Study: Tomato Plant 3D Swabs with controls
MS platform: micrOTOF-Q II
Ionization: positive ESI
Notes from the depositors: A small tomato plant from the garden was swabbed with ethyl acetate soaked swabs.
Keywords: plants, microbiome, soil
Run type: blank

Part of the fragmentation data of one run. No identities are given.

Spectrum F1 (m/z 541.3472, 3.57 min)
(541.3453,100)
(539.3368,1)
(538.8471,2)
(538.3425,2)
(515.3487,1)
(315.1985,1)

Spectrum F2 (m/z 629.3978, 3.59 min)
(629.4007,100)
(627.3980,8)
(626.4102,4)
(612.4121,5)
(610.4153,2)
(609.2843,2)
(602.3734,3)
(585.3755,2)
(573.3392,2)
(571.3143,2)
(568.3748,2)
(563.8538,2)
(559.3553,2)
(553.3550,2)
(541.3532,2)
(469.3176,2)
(439.7585,2)
(409.7688,3)
(407.2611,2)
(371.1868,2)
(365.1498,4)
(362.1756,2)
(350.6608,2)
(337.0956,3)
(327.1965,9)
(319.1833,3)
(315.1966,2)
(265.1126,2)

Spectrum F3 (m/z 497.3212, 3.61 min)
(497.3190,100)
(495.3111,1)
(494.8119,1)
(494.3026,2)
(493.6918,1)
(453.2986,1)
(435.1753,1)

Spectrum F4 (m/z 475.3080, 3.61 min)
(475.3065,100)
(473.8058,1)
(473.3198,2)
(472.7940,2)
(472.2970,3)
(450.7921,1)
(435.1749,1)
(417.2932,1)
(417.1602,1)
(399.2551,1)
(391.3341,1)
(351.1494,1)
(293.1754,4)
(231.0631,1)
(205.1343,1)

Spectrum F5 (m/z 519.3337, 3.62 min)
(519.3307,100)
(517.3630,8)
(516.8202,1)
(516.3372,2)
(513.4971,1)
(476.3029,1)
(475.3002,1)
(453.1649,1)
(417.1831,1)
(366.1381,1)
(351.2387,1)
(332.2371,1)
(305.9459,1)
(293.1709,1)
(266.0180,1)
(199.1233,1)
(184.1425,1)
(166.0918,1)

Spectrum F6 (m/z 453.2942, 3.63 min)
(453.2921,100)
(451.7922,1)
(451.2848,2)
(450.7952,2)
(450.2822,4)
(408.4011,1)
(408.2466,1)
(356.2084,1)
(273.1318,1)
(133.0855,1)

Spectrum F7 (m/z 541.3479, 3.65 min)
(541.3425,100)
(539.3665,2)
(538.3373,4)
(524.3624,1)
(519.3098,1)
(497.3080,1)
(482.2699,1)
(480.7732,1)
(480.3589,1)
(461.2770,1)
(374.2119,1)
(356.2871,1)
(333.1763,1)
(323.1766,1)
(293.1683,1)
(184.0864,1)

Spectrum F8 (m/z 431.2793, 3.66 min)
(431.2799,100)
(429.3107,13)
(428.7706,11)
(428.2791,6)
(423.2628,2)
(406.2763,2)
(393.3350,3)
(393.1599,3)
(371.1568,3)
(315.1327,2)
(307.1839,2)
(297.1465,3)
(281.2297,3)
(245.0493,3)

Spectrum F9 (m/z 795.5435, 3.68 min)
(795.5413,100)
(794.9592,1)

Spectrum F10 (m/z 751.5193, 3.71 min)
(751.5184,100)
(749.4580,1)
(445.2311,1)
(376.2464,1)

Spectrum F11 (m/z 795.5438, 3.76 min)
(795.5432,100)
(793.4673,1)
(707.4821,1)
(681.4474,1)
(677.4350,1)
(592.6807,1)
(525.2562,1)
(493.2765,1)
(486.0624,1)
(446.2437,2)
(445.2331,19)
(389.1718,2)
(376.2471,3)
(371.1635,1)
(355.2850,2)
(343.1728,2)
(333.1167,2)
(321.0762,1)
(315.1007,2)

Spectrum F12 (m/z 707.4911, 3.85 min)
(707.4924,100)
(705.4321,6)
(691.4792,2)
(521.3529,3)
(519.3441,3)
(390.2614,3)
(389.2482,7)
(388.2472,48)
(341.2666,4)
(276.1244,10)
(176.1044,3)

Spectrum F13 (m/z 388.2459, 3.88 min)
(388.2457,100)
(386.2913,2)
(328.2265,4)
(296.3271,2)
(277.1275,3)
(276.1233,38)
(263.0867,2)
(245.1365,2)
(217.1071,2)
(216.1020,9)
(212.1315,4)
(195.1269,3)
(194.1181,12)
(176.1089,6)
(167.1095,9)
(163.1494,2)
(148.1108,4)

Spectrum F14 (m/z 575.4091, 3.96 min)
(575.4059,100)
(573.3549,8)
(572.3879,5)
(564.3821,10)
(563.3839,7)
(519.2904,4)
(515.3626,4)
(513.3250,11)
(505.3290,15)
(463.2383,6)
(461.2142,5)
(447.2847,20)
(445.2824,8)
(398.3571,5)
(390.2440,4)
(389.2473,12)
(386.3114,4)
(379.2086,5)
(363.2702,6)
(341.2164,4)
(340.2117,9)
(313.1992,5)
(233.0816,5)
(225.0781,7)
(193.0840,5)

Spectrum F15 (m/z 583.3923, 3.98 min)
(583.3928,100)
(581.3381,3)
(580.3392,1)
(394.3741,1)
(369.3537,2)
(368.3538,6)
(311.3002,1)
(271.1222,1)
(211.0981,1)

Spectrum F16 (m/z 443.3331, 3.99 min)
(443.3327,100)
(441.3094,3)
(403.2601,1)
(315.1938,1)
(179.1171,2)
(127.9267,2)

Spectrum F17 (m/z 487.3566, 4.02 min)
(487.3581,100)
(485.3297,24)
(469.2675,4)
(445.2711,4)
(426.3177,16)
(425.3447,5)
(375.1702,15)
(249.1568,5)

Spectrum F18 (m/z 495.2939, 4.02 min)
(495.2912,100)
(493.2844,56)
(492.3196,5)
(477.3414,6)
(450.8135,4)
(436.2759,7)
(435.2724,27)
(434.2444,5)
(433.2563,26)
(397.3751,7)
(396.3864,16)
(383.1587,7)
(379.2079,5)
(377.1826,7)
(376.1807,6)
(339.3264,8)
(324.1476,4)
(323.1451,5)
(281.1439,4)
(267.0878,5)
(241.1458,8)
(225.0760,8)
(185.0819,18)
(168.0824,4)
(167.0766,11)
(163.0700,4)
(150.1302,6)
(139.0766,4)

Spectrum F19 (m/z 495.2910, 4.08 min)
(495.2919,100)
(493.2839,45)
(492.3267,5)
(441.2045,9)
(439.1922,6)
(436.2697,4)
(435.2752,16)
(434.2662,5)
(433.2549,15)
(396.3944,4)
(385.1467,10)
(383.1183,6)
(382.1685,7)
(381.1595,12)
(378.1982,4)
(377.1927,4)
(348.1817,5)
(323.1416,6)
(321.1273,7)
(320.1222,4)
(304.1840,5)
(239.1383,5)
(232.1324,7)
(185.0798,9)
(183.0671,21)
(169.0921,9)
(165.0601,7)
(139.0753,5)

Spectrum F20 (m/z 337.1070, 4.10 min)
(295.2346,6)
(225.1311,13)
(224.1280,100)
(195.0989,5)
(165.0922,6)

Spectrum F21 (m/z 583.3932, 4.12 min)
(581.3497,100)
(581.0303,62)
(580.3660,46)
(553.3783,53)
(522.3215,42)
(517.3141,51)
(439.3075,76)
(379.2367,33)
(368.3682,38)
(315.1667,36)
(293.1808,47)
(281.1492,29)
(280.0924,29)
(211.0967,44)
(183.0881,38)
(165.1613,42)

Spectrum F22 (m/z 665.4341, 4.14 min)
(665.4353,100)
(663.4606,45)
(662.4509,8)
(661.9122,8)
(547.3517,9)
(524.3408,5)
(516.3605,5)
(494.3355,10)
(493.3279,6)
(477.3395,9)
(338.1239,7)
(337.2533,6)
(286.2052,7)
(276.1645,8)
(150.1190,9)

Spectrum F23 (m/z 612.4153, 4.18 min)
(612.4137,100)
(610.3890,1)
(609.3782,1)

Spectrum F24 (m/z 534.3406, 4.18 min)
(534.3391,100)
(532.3914,12)
(531.3905,43)
(497.8204,7)
(495.3180,5)
(424.2090,6)
(423.1985,7)
(422.2184,23)
(351.1681,5)
(335.2271,6)
(325.2472,8)
(297.0978,8)
(215.1107,7)
(119.0870,7)

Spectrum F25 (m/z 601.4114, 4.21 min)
(599.3875,10)
(598.4220,13)
(572.4069,13)
(571.4037,11)
(563.3751,7)
(546.2661,12)
(545.2489,47)
(543.3741,6)
(528.2440,16)
(527.2359,62)
(505.3252,8)
(501.2775,11)
(499.2409,46)
(472.1795,6)
(471.1760,28)
(447.2887,9)
(445.2141,6)
(443.1800,13)
(431.2646,6)
(422.2605,12)
(421.2533,24)
(390.2536,7)
(389.2462,6)
(337.2060,13)
(331.2065,5)
(316.0993,11)
(315.0970,100)
(259.0396,22)

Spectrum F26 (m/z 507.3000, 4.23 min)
(507.2941,100)
(505.3379,47)
(504.3268,85)
(503.3247,4)
(451.2405,4)
(449.2928,5)
(448.2777,7)
(447.2661,28)
(445.3061,7)
(444.3135,6)
(396.1730,4)
(395.1671,6)
(393.2083,7)
(392.2062,11)
(335.1548,5)
(318.1245,4)
(239.0906,4)
(197.0844,19)
(179.0800,4)
(151.0757,6)
(150.1268,4)

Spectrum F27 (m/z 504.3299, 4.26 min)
(504.3293,100)
(502.3526,12)
(501.3735,74)
(447.2743,4)
(445.3104,6)
(444.3102,13)
(393.2167,4)
(392.2028,18)
(390.1904,9)
(332.1854,6)
(236.1301,5)
(208.1357,3)
(197.0831,4)
(179.0793,3)

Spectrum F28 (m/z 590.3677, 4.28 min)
(590.3683,100)
(588.3549,17)
(533.3098,5)
(532.3528,5)
(531.3450,22)
(530.3436,43)
(528.3253,6)
(479.2340,5)
(478.2384,12)
(475.2919,4)
(470.3279,11)
(422.2630,5)
(421.1946,4)
(419.2159,6)
(418.2192,14)
(414.2612,5)
(358.2011,10)
(333.1236,4)
(280.1570,21)
(262.1431,21)
(260.1251,6)
(256.1392,5)
(244.1420,7)
(234.1531,6)
(223.0980,7)
(216.1387,5)
(207.1403,10)
(205.0920,6)

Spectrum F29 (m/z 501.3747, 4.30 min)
(499.3409,34)
(497.3054,9)
(445.3134,22)
(444.3073,100)
(443.2980,25)
(442.2874,39)
(392.1992,44)
(391.1847,16)
(390.3866,9)
(390.1903,47)
(388.2452,24)
(386.2357,15)
(332.1824,36)
(330.1725,14)
(321.1679,11)
(310.1991,12)
(276.1226,14)
(270.1454,9)
(254.1404,18)
(252.1257,29)
(247.1001,14)
(236.1306,24)
(234.1079,26)
(218.1131,12)
(217.1029,9)
(198.0881,9)
(190.1200,25)
(163.1117,12)

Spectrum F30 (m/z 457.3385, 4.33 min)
(457.3447,100)
(455.2907,24)
(454.3971,25)
(347.1838,22)
(329.1530,16)
(275.0750,26)

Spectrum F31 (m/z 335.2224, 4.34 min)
(257.0679,12)
(243.1273,14)
(224.1120,17)
(223.0961,47)
(196.0947,14)
(169.0340,37)
(168.0303,100)

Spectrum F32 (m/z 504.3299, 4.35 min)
(504.3264,100)
(502.3103,9)
(501.3584,2)
(447.2628,1)
(446.3177,2)
(445.3101,14)
(444.3051,29)
(443.2923,1)
(442.2948,5)
(393.1984,1)
(392.2007,13)
(390.1783,2)
(389.2412,2)
(388.2477,4)
(333.1800,2)
(332.1836,8)
(306.1729,1)
(305.1670,4)
(303.1525,3)
(252.1192,1)
(236.1295,5)
(218.1210,2)
(216.1045,1)
(208.1333,1)
(190.1253,4)
(172.1113,1)
(163.1072,1)
(162.1250,1)

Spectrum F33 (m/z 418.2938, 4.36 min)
(418.2928,100)
(416.2794,6)
(361.2576,1)
(319.1881,2)
(309.1357,3)
(306.1682,15)
(304.1502,4)
(171.0659,2)

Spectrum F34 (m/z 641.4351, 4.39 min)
(641.4330,100)
(639.3987,1)
(638.4213,1)
(588.2570,1)
(576.2374,1)
(558.3341,1)
(485.7762,1)
(335.2137,1)

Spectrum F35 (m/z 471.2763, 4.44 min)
(471.2779,100)
(469.3305,12)
(468.4074,3)
(437.3411,3)
(303.0920,4)
(106.0592,4)

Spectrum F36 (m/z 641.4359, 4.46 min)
(641.4331,100)
(639.7148,3)
(639.4319,6)
(638.9297,3)
(638.4216,8)
(625.4709,2)
(624.4188,2)
(623.4035,3)
(607.9072,2)
(607.3971,5)
(606.8843,8)
(606.3922,11)
(571.3111,5)
(522.7000,3)
(486.3099,3)
(482.6972,2)
(463.3057,3)
(313.2042,2)
(309.1307,3)
(266.1404,3)
(203.0554,3)

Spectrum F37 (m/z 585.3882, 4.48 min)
(585.3894,91)
(583.8757,5)
(583.3832,17)
(528.3259,12)
(525.3557,17)
(517.3270,11)
(516.3297,16)
(474.2657,6)
(423.2498,5)
(422.2599,27)
(421.2541,100)
(413.2440,4)
(405.2126,6)
(361.2375,6)
(336.2014,8)
(335.2001,10)
(318.1770,5)
(317.1906,22)
(289.1850,6)
(271.1825,7)
(265.1534,6)
(241.1533,6)
(227.1286,9)
(160.0404,6)
(131.0457,8)

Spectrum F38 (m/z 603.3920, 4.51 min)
(603.3842,97)
(600.4060,5)
(544.3550,10)
(543.3527,25)
(542.3450,100)
(491.2473,7)
(490.2408,11)
(486.2815,7)
(483.3280,7)
(482.3236,24)
(431.2221,17)
(430.2184,32)
(426.2620,5)
(403.1992,6)
(370.1983,23)
(366.2252,7)
(348.2145,7)
(293.1619,15)
(292.1558,69)
(275.1502,10)
(274.1474,28)
(256.1381,12)
(247.1360,8)
(246.1508,31)
(230.1582,8)
(228.1375,22)
(219.1348,9)
(201.1310,7)

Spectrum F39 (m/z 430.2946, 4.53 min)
(430.2941,100)
(428.3453,1)
(427.3401,3)
(374.2243,1)
(320.1722,1)
(319.1756,5)
(318.1679,23)

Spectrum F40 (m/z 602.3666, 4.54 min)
(602.3675,100)
(599.3886,6)
(583.3997,7)
(544.3730,6)
(543.3660,31)
(542.3467,26)
(521.3849,6)
(491.2679,7)
(490.2417,11)
(486.2809,6)
(482.3246,12)
(430.2182,17)
(409.2678,13)
(389.2032,6)
(370.2053,7)
(361.2080,6)
(348.2210,6)
(333.1396,6)
(325.2112,14)
(301.1924,5)
(292.1573,21)
(275.1533,7)
(274.1426,25)
(256.1335,7)
(247.1448,5)
(246.1541,8)
(228.1388,15)
(201.1304,5)

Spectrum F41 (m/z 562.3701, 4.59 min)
(560.3918,10)
(559.3857,41)
(558.3669,13)
(521.2719,7)
(520.2639,39)
(519.2604,100)
(478.2765,4)
(452.2631,9)
(451.2297,4)
(449.2110,7)
(448.2575,5)
(447.2567,7)

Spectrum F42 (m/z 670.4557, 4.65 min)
(670.4575,100)
(668.4527,2)
(667.4481,8)
(666.4246,1)
(608.4473,1)
(607.3467,1)
(603.3821,2)
(555.4052,1)
(545.3409,1)
(520.2527,1)
(519.2767,2)
(498.2868,1)
(497.2685,1)
(487.2673,1)
(485.2926,2)
(456.9796,1)
(447.2387,1)
(385.2006,1)
(361.2172,1)
(344.2132,1)
(343.2008,2)
(337.2025,1)
(332.1873,1)
(327.2291,1)
(315.2109,1)
(281.1341,2)
(270.2750,2)
(249.1138,2)

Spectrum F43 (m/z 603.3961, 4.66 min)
(603.3954,92)
(601.3884,17)
(545.3891,20)
(544.3822,34)
(543.3773,100)
(535.3243,8)
(522.4057,17)
(521.3951,62)
(519.2548,11)
(465.3262,13)
(452.3040,11)
(437.3297,24)
(432.2474,12)
(431.2533,25)
(419.3300,9)
(409.2640,18)
(381.2731,10)
(357.2421,8)
(340.2231,8)
(336.2768,8)
(335.2577,17)
(325.2151,10)
(321.2162,20)
(305.1752,10)
(292.1586,9)
(276.1622,9)
(269.1508,10)
(223.1453,11)

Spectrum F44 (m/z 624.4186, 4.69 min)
(622.3874,16)
(621.3792,24)
(567.3210,16)
(563.3718,14)
(562.3523,14)
(561.3361,20)
(542.3232,13)
(517.2830,14)
(509.1609,10)
(471.3997,11)
(463.3061,15)
(437.1718,11)
(421.2537,65)
(327.1587,13)
(323.1683,12)
(320.1633,11)
(317.1251,10)
(311.2919,12)
(309.1441,10)
(280.1583,11)
(276.1803,11)
(275.1488,10)
(251.1443,12)
(246.1387,11)
(239.0927,10)
(221.0809,23)
(165.0878,10)
(150.1302,100)

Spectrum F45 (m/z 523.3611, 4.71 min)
(523.3575,100)
(521.3435,8)
(520.2625,10)
(519.2569,4)
(483.2356,4)
(482.2482,9)
(481.2441,29)
(425.1809,2)
(313.2708,2)

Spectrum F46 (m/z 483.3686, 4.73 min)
(483.3718,8)
(481.2448,100)
(425.1815,7)

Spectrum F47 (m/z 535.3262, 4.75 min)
(535.3204,100)
(533.3555,7)
(532.3806,5)
(498.2768,10)
(497.2722,45)
(482.2706,4)
(477.3087,9)
(476.2968,12)
(475.2997,9)
(441.2107,5)
(425.2081,19)
(423.1945,6)
(366.1960,5)
(363.1727,19)
(351.1363,4)
(333.2009,7)
(309.1413,9)
(285.1332,5)
(279.1560,6)
(267.1199,5)
(266.1395,6)
(262.1231,6)
(213.0765,20)
(211.1311,4)
(195.0652,4)
(193.0507,8)
(167.0710,5)
(123.0775,4)

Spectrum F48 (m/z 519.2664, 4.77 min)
(519.2601,100)
(517.3597,10)
(516.3436,14)
(515.2988,4)
(481.2411,9)
(467.2259,4)
(461.3263,3)
(456.3006,4)
(415.3087,3)
(364.1782,5)
(363.1633,16)
(307.1105,5)
(251.1370,6)
(251.0434,11)
(248.1205,3)

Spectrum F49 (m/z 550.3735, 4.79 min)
(550.3788,38)
(548.3703,11)
(547.3724,29)
(512.2917,19)
(511.2928,100)
(493.3102,5)
(490.3473,12)
(489.2878,6)
(483.3216,6)
(481.2709,7)
(437.2127,10)
(354.2489,8)
(325.1052,5)
(322.1677,7)
(298.3580,5)
(276.1613,5)
(275.1221,12)
(236.1304,9)

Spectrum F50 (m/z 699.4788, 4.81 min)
(699.4749,100)
(697.7600,1)
(697.4515,1)
(696.9540,1)
(696.4383,1)
(696.0801,1)
(658.5190,1)
(641.4318,1)
(640.4385,1)
(639.4456,1)
(509.3764,1)
(385.2435,1)
(337.1032,1)

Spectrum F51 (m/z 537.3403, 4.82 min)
(537.3350,40)
(535.3217,100)
(498.2800,6)
(497.2780,11)
(496.2569,16)
(495.2601,66)
(479.2484,5)
(478.3083,6)
(477.3150,19)
(476.3060,6)
(475.2967,10)
(441.2248,9)
(425.2191,6)
(423.1990,27)
(384.2742,5)
(364.1770,6)
(363.1730,7)
(362.1811,4)
(307.1132,4)
(296.1492,4)
(214.0825,5)
(213.0744,6)
(211.0599,8)
(195.0712,6)
